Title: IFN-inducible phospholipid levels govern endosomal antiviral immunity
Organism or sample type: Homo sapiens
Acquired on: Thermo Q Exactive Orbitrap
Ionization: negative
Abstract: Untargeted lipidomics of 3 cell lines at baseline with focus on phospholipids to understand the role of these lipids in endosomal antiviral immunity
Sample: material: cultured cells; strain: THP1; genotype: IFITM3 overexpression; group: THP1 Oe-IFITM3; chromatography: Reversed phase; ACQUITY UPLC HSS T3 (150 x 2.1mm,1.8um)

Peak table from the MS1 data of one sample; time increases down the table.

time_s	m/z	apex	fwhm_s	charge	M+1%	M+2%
547	229.181	6.0e3	22	-	-	-
547	163.087	5.8e3	26	-	-	-
547	266.152	5.8e3	19	-	-	-
547	196.025	5.4e3	7	-	-	-
547	152.035	5.3e3	21	-	-	-
549	531.331	2.8e4	7	-	-	-
549	293.250	1.4e4	14	-	-	-
549	506.150	8.5e3	17	-	-	-
549	269.177	7.6e3	39	-	-	-
549	385.173	7.1e3	14	-	-	-
549	236.097	6.2e3	16	-	-	-
549	821.612	5.3e3	13	-	-	-
550	243.954	2.9e4	273	-	-	-
550	268.069	8.6e3	39	-	-	-
550	814.562	7.5e3	37	-	-	-
550	296.224	6.3e3	45	-	-	-
550	836.632	5.6e3	14	-	-	-
552	1180.007	8.9e3	74	-	-	-
552	291.009	6.0e3	9	-	-	-
552	229.145	5.6e3	30	-	-	-
552	211.920	5.5e3	15	-	-	-
552	494.214	5.4e3	8	-	-	-
553	365.248	9.0e3	5	-	-	-
553	575.186	6.0e3	6	-	-	-
553	683.426	5.2e3	14	-	-	-
554	415.308	7.5e4	4	-	-	-
554	375.277	6.9e4	4	1	20	-
554	401.292	5.2e4	4	-	-	-
554	669.461	3.7e4	8	1	48	-
554	232.925	5.6e3	29	-	-	-
554	235.980	5.0e3	7	-	-	-
555	473.308	3.5e4	7	-	-	-
555	511.150	6.2e3	6	-	-	-
555	1384.880	5.5e3	7	-	-	-
556	492.322	6.1e3	5	-	-	-
556	197.020	7.8e3	86	-	-	-
556	160.979	6.8e3	46	-	-	-
557	747.570	6.6e3	35	-	-	-
557	183.114	6.3e3	3	-	-	-
557	339.328	5.3e3	25	-	-	-
